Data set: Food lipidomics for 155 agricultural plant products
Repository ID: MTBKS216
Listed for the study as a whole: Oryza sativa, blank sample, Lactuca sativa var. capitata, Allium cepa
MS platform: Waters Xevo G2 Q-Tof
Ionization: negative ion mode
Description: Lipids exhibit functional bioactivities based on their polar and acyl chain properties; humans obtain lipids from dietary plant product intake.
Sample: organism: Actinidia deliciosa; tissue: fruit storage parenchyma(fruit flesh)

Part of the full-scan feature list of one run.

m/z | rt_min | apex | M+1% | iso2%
919.711 | 5.77 | 4.2e2 | - | -
872.705 | 5.77 | 3.8e2 | - | -
673.474 | 5.77 | 3.4e2 | - | -
142.884 | 5.77 | 2.7e2 | - | -
672.473 | 5.77 | 1.9e2 | - | -
926.674 | 5.77 | 1.8e2 | - | -
195.813 | 5.77 | 1.5e2 | - | -
696.460 | 5.78 | 4.0e2 | - | -
1001.696 | 5.78 | 1.4e2 | - | -
173.012 | 5.78 | 2.3e2 | - | -
910.704 | 5.78 | 1.7e2 | - | -
869.681 | 5.78 | 2.0e2 | - | -
405.030 | 5.78 | 1.2e2 | - | -
144.883 | 5.79 | 3.9e2 | - | -
322.712 | 5.79 | 3.5e2 | - | -
129.021 | 5.79 | 1.4e2 | - | -
134.896 | 5.80 | 3.1e2 | - | -
159.977 | 5.80 | 2.9e2 | - | -
201.953 | 5.80 | 2.5e2 | - | -
674.489 | 5.80 | 1.7e2 | - | -
137.009 | 5.80 | 1.3e2 | - | -
993.676 | 5.80 | 1.0e2 | - | -
320.714 | 5.81 | 3.8e2 | - | -
1003.743 | 5.81 | 3.2e2 | - | -
200.857 | 5.81 | 2.5e2 | - | -
847.617 | 5.81 | 1.8e2 | - | -
887.692 | 5.81 | 1.7e2 | - | -
951.677 | 5.81 | 2.2e2 | - | -
122.038 | 5.81 | 1.7e2 | - | -
173.008 | 5.81 | 1.7e2 | - | -
124.049 | 5.81 | 1.7e2 | - | -
876.652 | 5.82 | 1.8e2 | - | -
872.627 | 5.82 | 3.5e2 | - | -
869.645 | 5.82 | 3.0e2 | - | -
114.999 | 5.82 | 2.7e2 | - | -
101.934 | 5.82 | 2.5e2 | - | -
320.719 | 5.83 | 4.8e2 | - | -
1003.763 | 5.83 | 2.9e2 | - | -
859.644 | 5.83 | 2.6e2 | - | -
670.460 | 5.83 | 1.9e2 | - | -
870.676 | 5.83 | 1.9e2 | - | -
734.465 | 5.83 | 1.6e2 | - | -
952.670 | 5.83 | 2.7e2 | - | -
694.453 | 5.84 | 1.7e2 | - | -
430.624 | 5.84 | 1.5e2 | - | -
133.016 | 5.84 | 5.0e2 | - | -
926.677 | 5.84 | 2.0e2 | - | -
134.036 | 5.84 | 1.8e2 | - | -
133.042 | 5.85 | 1.5e2 | - | -
146.968 | 5.85 | 2.4e2 | - | -
121.043 | 5.85 | 2.0e2 | - | -
115.920 | 5.85 | 1.8e2 | - | -
150.067 | 5.86 | 3.8e2 | - | -
771.655 | 5.86 | 3.0e2 | - | -
871.612 | 5.86 | 1.6e2 | - | -
137.013 | 5.86 | 1.5e2 | - | -
669.450 | 5.86 | 4.5e2 | - | -
123.055 | 5.86 | 2.1e2 | - | -
800.619 | 5.86 | 2.1e2 | - | -
137.006 | 5.87 | 1.2e2 | - | -
926.713 | 5.87 | 1.0e2 | - | -
159.976 | 5.87 | 1.8e2 | - | -
697.475 | 5.88 | 4.2e2 | - | -
698.489 | 5.88 | 2.1e2 | - | -
136.053 | 5.88 | 1.9e2 | - | -
107.026 | 5.88 | 1.3e2 | - | -
197.808 | 5.89 | 4.6e2 | - | -
693.446 | 5.89 | 4.3e2 | - | -
682.628 | 5.89 | 3.3e2 | - | -
195.812 | 5.89 | 1.7e2 | - | -
697.484 | 5.89 | 5.0e2 | - | -
142.882 | 5.89 | 2.2e2 | - | -
830.608 | 5.89 | 1.2e2 | - | -
745.626 | 5.90 | 4.4e2 | - | -
101.935 | 5.90 | 1.9e2 | - | -
160.049 | 5.90 | 2.6e2 | - | -
732.448 | 5.90 | 2.0e2 | - | -
133.012 | 5.91 | 4.4e2 | - | -
1028.754 | 5.91 | 4.0e2 | - | -
146.970 | 5.91 | 1.4e2 | - | -
888.660 | 5.91 | 3.4e2 | 33 | -
173.007 | 5.91 | 2.5e2 | - | -
219.846 | 5.91 | 1.8e2 | - | -
824.617 | 5.91 | 1.7e2 | - | -
324.710 | 5.91 | 1.2e2 | - | -
854.634 | 5.92 | 1.8e2 | 74 | -
845.656 | 5.92 | 1.0e2 | - | -
669.451 | 5.92 | 4.8e2 | - | -
925.669 | 5.92 | 3.3e2 | - | -
1012.674 | 5.92 | 2.3e2 | - | -
106.042 | 5.92 | 1.5e2 | - | -
671.476 | 5.93 | 4.9e2 | - | -
134.035 | 5.93 | 3.5e2 | - | -
182.835 | 5.93 | 3.3e2 | - | -
694.639 | 5.93 | 3.3e2 | - | -
888.676 | 5.93 | 3.0e2 | - | -
107.024 | 5.93 | 1.8e2 | - | -
670.455 | 5.94 | 3.6e2 | - | -
732.610 | 5.94 | 2.1e2 | - | -
138.018 | 5.94 | 1.7e2 | - | -
672.462 | 5.94 | 3.0e2 | - | -
324.717 | 5.94 | 2.8e2 | - | -
886.670 | 5.94 | 4.4e2 | - | -
142.882 | 5.94 | 2.5e2 | - | -
740.624 | 5.95 | 2.8e2 | - | -
881.651 | 5.95 | 1.9e2 | - | -
916.678 | 5.95 | 1.6e2 | - | -
901.657 | 5.95 | 5.2e2 | 53 | -
173.011 | 5.95 | 3.7e2 | - | -
121.042 | 5.95 | 2.2e2 | - | -
159.979 | 5.95 | 1.9e2 | - | -
897.684 | 5.96 | 2.0e2 | - | -
136.048 | 5.97 | 3.0e2 | - | -
710.640 | 5.97 | 2.2e2 | - | -
698.489 | 5.97 | 1.6e2 | - | -
846.638 | 5.97 | 1.2e2 | - | -
219.845 | 5.97 | 1.5e2 | - | -
932.727 | 5.98 | 3.4e2 | - | -
669.461 | 5.98 | 3.1e2 | - | -
319.225 | 5.98 | 1.3e2 | - | -
177.860 | 5.98 | 1.1e2 | - | -
142.885 | 5.98 | 3.3e2 | - | -
199.803 | 5.98 | 3.2e2 | - | -
137.028 | 5.98 | 1.4e2 | - | -
1054.767 | 5.99 | 2.2e2 | - | -
1028.769 | 5.99 | 2.1e2 | - | -
122.036 | 5.99 | 1.3e2 | - | -
901.670 | 5.99 | 4.3e2 | - | -
693.449 | 5.99 | 4.0e2 | - | -
144.881 | 5.99 | 3.7e2 | - | -
139.008 | 5.99 | 1.8e2 | - | -
1045.713 | 5.99 | 1.6e2 | 50 | -
947.720 | 5.99 | 5.1e2 | - | -
931.721 | 5.99 | 4.7e2 | - | -
922.698 | 5.99 | 4.4e2 | - | -
923.674 | 5.99 | 1.2e2 | - | -
106.038 | 6.00 | 3.8e2 | - | -
699.503 | 6.00 | 3.4e2 | - | -
922.684 | 6.01 | 3.6e2 | - | -
199.939 | 6.01 | 1.3e2 | - | -
902.670 | 6.01 | 2.1e2 | - | -
1029.752 | 6.01 | 1.6e2 | - | -
106.046 | 6.01 | 9.8e1 | - | -
671.468 | 6.02 | 5.2e2 | 50 | -
1053.759 | 6.02 | 4.3e2 | 43 | -
320.718 | 6.02 | 3.1e2 | - | -
144.926 | 6.02 | 2.2e2 | - | -
162.895 | 6.02 | 1.3e2 | - | -
115.001 | 6.03 | 2.1e2 | - | -
192.024 | 6.03 | 3.0e2 | - | -
826.623 | 6.03 | 4.2e2 | - | -
846.652 | 6.03 | 1.9e2 | - | -
1055.761 | 6.04 | 2.0e2 | - | -
137.007 | 6.04 | 1.5e2 | - | -
1044.704 | 6.04 | 1.4e2 | - | -
159.969 | 6.04 | 1.8e2 | - | -
148.051 | 6.05 | 4.0e2 | - | -
875.644 | 6.05 | 4.0e2 | - | -
732.447 | 6.05 | 2.6e2 | - | -
1005.772 | 6.05 | 1.7e2 | - | -
670.462 | 6.05 | 1.7e2 | - | -
910.681 | 6.05 | 1.4e2 | - | -
847.628 | 6.05 | 4.9e2 | - | -
144.879 | 6.06 | 3.4e2 | - | -
827.633 | 6.06 | 2.4e2 | - | -
559.479 | 6.06 | 2.0e2 | - | -
102.933 | 6.06 | 1.7e2 | - | -
156.979 | 6.06 | 1.0e2 | - | -
129.025 | 6.07 | 1.4e2 | - | -
927.672 | 6.07 | 2.9e2 | - | -
954.705 | 6.08 | 2.5e2 | - | -
669.447 | 6.08 | 3.4e2 | - | -
695.453 | 6.09 | 4.3e2 | - | -
698.497 | 6.09 | 2.0e2 | - | -
673.488 | 6.09 | 1.9e2 | - | -
696.466 | 6.09 | 3.2e2 | - | -
322.711 | 6.10 | 3.6e2 | - | -
872.676 | 6.10 | 3.4e2 | - | -
672.477 | 6.10 | 2.3e2 | - | -
694.459 | 6.10 | 1.8e2 | - | -
124.052 | 6.10 | 1.2e2 | - | -
1054.774 | 6.10 | 1.8e2 | - | -
142.040 | 6.10 | 1.6e2 | - | -
927.691 | 6.11 | 4.0e2 | - | -
101.938 | 6.11 | 1.5e2 | - | -
885.682 | 6.11 | 4.1e2 | - | -
115.006 | 6.11 | 2.4e2 | - | -
699.489 | 6.12 | 4.7e2 | - | -
874.635 | 6.12 | 3.2e2 | - | -
130.042 | 6.12 | 1.3e2 | - | -
197.807 | 6.12 | 3.7e2 | - | -
322.716 | 6.12 | 3.4e2 | - | -
900.656 | 6.12 | 2.8e2 | - | -
758.468 | 6.12 | 1.1e2 | - | -
134.030 | 6.12 | 1.1e2 | - | -
133.013 | 6.13 | 5.0e2 | - | -
299.194 | 6.13 | 3.6e2 | - | -
759.464 | 6.13 | 1.1e2 | - | -
871.658 | 6.13 | 3.0e2 | - | -
159.977 | 6.13 | 1.9e2 | - | -
693.424 | 6.13 | 1.7e2 | - | -
759.643 | 6.13 | 1.5e2 | - | -
158.040 | 6.13 | 1.2e2 | - | -
673.474 | 6.14 | 2.6e2 | - | -
885.659 | 6.14 | 5.1e2 | - | -
927.675 | 6.14 | 3.0e2 | - | -
862.684 | 6.14 | 2.2e2 | - | -
699.503 | 6.14 | 3.4e2 | - | -
1066.743 | 6.14 | 2.4e2 | - | -
1030.764 | 6.14 | 1.5e2 | - | -
101.933 | 6.15 | 1.7e2 | - | -
174.860 | 6.15 | 1.5e2 | - | -
695.452 | 6.15 | 4.6e2 | - | -
102.932 | 6.15 | 2.0e2 | - | -
200.859 | 6.15 | 1.1e2 | - | -
670.452 | 6.15 | 1.1e2 | - | -
869.552 | 6.16 | 2.4e2 | 83 | -
1103.667 | 6.16 | 2.3e2 | - | -
1101.696 | 6.16 | 2.2e2 | - | -
1129.683 | 6.16 | 1.6e2 | - | -
142.880 | 6.16 | 2.3e2 | - | -
162.891 | 6.17 | 9.5e1 | - | -
852.635 | 6.17 | 4.0e2 | - | -
195.809 | 6.17 | 3.4e2 | - | -
115.004 | 6.17 | 2.4e2 | - | -
136.052 | 6.17 | 1.5e2 | - | -
669.461 | 6.18 | 4.8e2 | - | -
320.717 | 6.18 | 4.0e2 | - | -
195.815 | 6.18 | 1.2e2 | - | -
724.637 | 6.18 | 1.6e2 | - | -
134.033 | 6.19 | 2.4e2 | - | -
146.880 | 6.19 | 1.3e2 | - | -
1066.758 | 6.19 | 1.5e2 | - | -
1097.748 | 6.19 | 1.4e2 | - | -
109.044 | 6.19 | 2.5e2 | - | -
754.649 | 6.19 | 2.4e2 | - | -
138.020 | 6.19 | 1.6e2 | - | -
1114.756 | 6.19 | 1.2e2 | - | -
902.685 | 6.20 | 4.4e2 | - | -
139.007 | 6.20 | 1.3e2 | - | -
1092.748 | 6.21 | 3.4e2 | 67 | -
319.229 | 6.21 | 2.1e2 | - | -
696.460 | 6.21 | 1.5e2 | - | -
144.881 | 6.21 | 3.6e2 | - | -
1127.727 | 6.21 | 2.6e2 | - | -
929.705 | 6.21 | 1.5e2 | - | -
318.714 | 6.21 | 1.3e2 | - | -
771.638 | 6.21 | 2.2e2 | - | -
219.849 | 6.21 | 1.7e2 | - | -
691.429 | 6.21 | 1.4e2 | - | -
1115.725 | 6.21 | 1.0e2 | - | -
123.054 | 6.22 | 3.2e2 | - | -
107.027 | 6.22 | 1.5e2 | - | -
148.054 | 6.22 | 3.3e2 | - | -
878.651 | 6.23 | 3.8e2 | - | -
693.453 | 6.23 | 2.7e2 | - | -
136.052 | 6.23 | 1.7e2 | - | -
119.023 | 6.23 | 1.1e2 | - | -
888.708 | 6.24 | 4.7e2 | - | -
671.459 | 6.24 | 4.2e2 | - | -
319.224 | 6.24 | 1.7e2 | - | -
670.447 | 6.24 | 1.3e2 | - | -
905.661 | 6.25 | 1.0e2 | - | -
928.696 | 6.25 | 1.9e2 | - | -
106.041 | 6.26 | 2.0e2 | - | -
299.205 | 6.27 | 5.0e2 | - | -
888.689 | 6.27 | 4.1e2 | - | -
1441.904 | 6.27 | 3.5e2 | - | -
142.880 | 6.27 | 2.7e2 | - | -
945.743 | 6.27 | 1.8e2 | - | -
101.933 | 6.28 | 2.1e2 | - | -
999.648 | 6.28 | 1.4e2 | - | -
840.640 | 6.28 | 3.4e2 | - | -
841.662 | 6.29 | 2.2e2 | - | -
899.703 | 6.29 | 2.0e2 | - | -
121.040 | 6.29 | 1.6e2 | - | -
696.474 | 6.29 | 4.5e2 | - | -
146.960 | 6.29 | 2.1e2 | - | -
157.052 | 6.29 | 1.8e2 | - | -
150.070 | 6.29 | 1.4e2 | - | -
142.882 | 6.30 | 2.7e2 | - | -
109.044 | 6.30 | 2.3e2 | - | -
115.920 | 6.30 | 1.8e2 | - | -
670.444 | 6.30 | 1.7e2 | - | -
915.681 | 6.30 | 1.2e2 | - | -
322.720 | 6.31 | 3.4e2 | - | -
1057.806 | 6.31 | 3.4e2 | - | -
672.476 | 6.31 | 2.7e2 | - | -
699.496 | 6.31 | 4.0e2 | - | -
144.878 | 6.31 | 3.8e2 | - | -
129.019 | 6.31 | 1.8e2 | - | -
299.199 | 6.32 | 5.2e2 | - | -
320.713 | 6.32 | 2.7e2 | - | -
101.931 | 6.33 | 2.9e2 | - | -
123.056 | 6.33 | 1.7e2 | - | -
669.437 | 6.33 | 2.8e2 | - | -
955.714 | 6.33 | 1.1e2 | - | -
187.938 | 6.34 | 1.7e2 | - | -
122.036 | 6.34 | 9.3e1 | - | -
136.050 | 6.34 | 9.8e1 | - | -
133.012 | 6.34 | 3.8e2 | - | -
182.835 | 6.34 | 1.8e2 | - | -
700.508 | 6.34 | 1.8e2 | - | -
911.706 | 6.35 | 2.2e2 | - | -
169.049 | 6.35 | 1.3e2 | - | -
134.896 | 6.36 | 4.0e2 | - | -
726.667 | 6.36 | 1.7e2 | - | -
219.843 | 6.36 | 1.6e2 | - | -
828.648 | 6.36 | 2.6e2 | - | -
142.884 | 6.36 | 1.8e2 | - | -
931.702 | 6.36 | 1.8e2 | - | -
696.467 | 6.37 | 3.1e2 | - | -
698.495 | 6.37 | 2.0e2 | - | -
956.724 | 6.37 | 1.4e2 | - | -
324.713 | 6.38 | 1.7e2 | - | -
299.207 | 6.38 | 4.2e2 | - | -
197.808 | 6.38 | 2.6e2 | - | -
320.716 | 6.39 | 3.6e2 | - | -
299.201 | 6.39 | 2.8e2 | - | -
929.688 | 6.39 | 2.7e2 | - | -
672.459 | 6.40 | 3.8e2 | - | -
669.452 | 6.40 | 2.5e2 | - | -
182.838 | 6.40 | 2.3e2 | - | -
134.895 | 6.40 | 1.5e2 | - | -
930.710 | 6.40 | 3.7e2 | - | -
115.002 | 6.40 | 1.6e2 | - | -
555.474 | 6.41 | 1.2e2 | - | -
697.482 | 6.42 | 5.2e2 | - | -
669.442 | 6.42 | 5.0e2 | - | -
144.883 | 6.42 | 4.0e2 | - | -
873.688 | 6.42 | 2.1e2 | - | -
693.454 | 6.42 | 3.4e2 | - | -
123.052 | 6.43 | 1.5e2 | - | -
159.969 | 6.43 | 4.1e2 | - | -
121.039 | 6.43 | 1.8e2 | - | -
133.016 | 6.43 | 3.2e2 | - | -
929.713 | 6.43 | 1.6e2 | - | -
758.475 | 6.43 | 1.4e2 | - | -
187.940 | 6.43 | 1.0e2 | - | -
1116.756 | 6.44 | 1.7e2 | - | -
672.479 | 6.44 | 1.8e2 | - | -
673.482 | 6.45 | 3.0e2 | - | -
159.978 | 6.45 | 3.0e2 | - | -
696.483 | 6.45 | 2.4e2 | - | -
1034.781 | 6.45 | 1.1e2 | - | -
1069.779 | 6.45 | 1.0e2 | - | -
195.804 | 6.46 | 3.0e2 | - | -
219.848 | 6.46 | 2.6e2 | - | -
698.475 | 6.46 | 2.2e2 | - | -
129.018 | 6.46 | 2.0e2 | - | -
1007.751 | 6.47 | 1.7e2 | - | -
299.202 | 6.47 | 4.5e2 | - | -
902.694 | 6.47 | 1.7e2 | - | -
1033.778 | 6.48 | 3.6e2 | - | -
134.895 | 6.48 | 1.6e2 | - | -
197.805 | 6.48 | 1.6e2 | - | -
130.043 | 6.48 | 2.1e2 | - | -
322.719 | 6.48 | 4.2e2 | - | -
1444.943 | 6.48 | 3.5e2 | - | -
929.702 | 6.48 | 1.9e2 | - | -
116.928 | 6.48 | 1.9e2 | - | -
1131.717 | 6.48 | 1.8e2 | - | -
673.483 | 6.48 | 1.6e2 | - | -
1094.773 | 6.49 | 3.4e2 | - | -
285.939 | 6.49 | 1.1e2 | - | -
109.043 | 6.49 | 5.1e2 | - | -
698.493 | 6.49 | 2.2e2 | - | -
1443.931 | 6.50 | 2.7e2 | - | -
697.471 | 6.50 | 3.3e2 | - | -
699.504 | 6.50 | 3.2e2 | - | -
1444.959 | 6.51 | 3.3e2 | - | -
885.689 | 6.51 | 3.4e2 | - | -
320.718 | 6.52 | 4.7e2 | - | -
322.712 | 6.52 | 3.3e2 | - | -
697.484 | 6.53 | 3.5e2 | - | -
144.877 | 6.53 | 3.1e2 | - | -
1033.770 | 6.53 | 2.9e2 | - | -
672.464 | 6.53 | 2.7e2 | - | -
144.923 | 6.53 | 2.0e2 | - | -
136.050 | 6.53 | 1.0e2 | - | -
855.683 | 6.53 | 3.4e2 | - | -
1033.826 | 6.53 | 3.1e2 | - | -
192.024 | 6.54 | 2.5e2 | - | -
134.898 | 6.54 | 2.4e2 | - | -
219.838 | 6.54 | 2.2e2 | - | -
129.018 | 6.54 | 1.6e2 | - | -
955.724 | 6.54 | 1.1e2 | - | -
1058.812 | 6.54 | 5.0e2 | - | -
162.895 | 6.54 | 1.1e2 | - | -
133.017 | 6.55 | 4.4e2 | - | -
123.057 | 6.55 | 2.8e2 | - | -
1443.926 | 6.55 | 2.3e2 | - | -
139.009 | 6.55 | 9.7e1 | - | -
854.667 | 6.56 | 2.5e2 | - | -
673.488 | 6.56 | 2.4e2 | - | -
691.434 | 6.56 | 1.6e2 | - | -
842.651 | 6.56 | 2.2e2 | - | -
670.454 | 6.56 | 1.8e2 | - | -
881.687 | 6.56 | 1.1e2 | - | -
696.464 | 6.57 | 3.8e2 | - | -
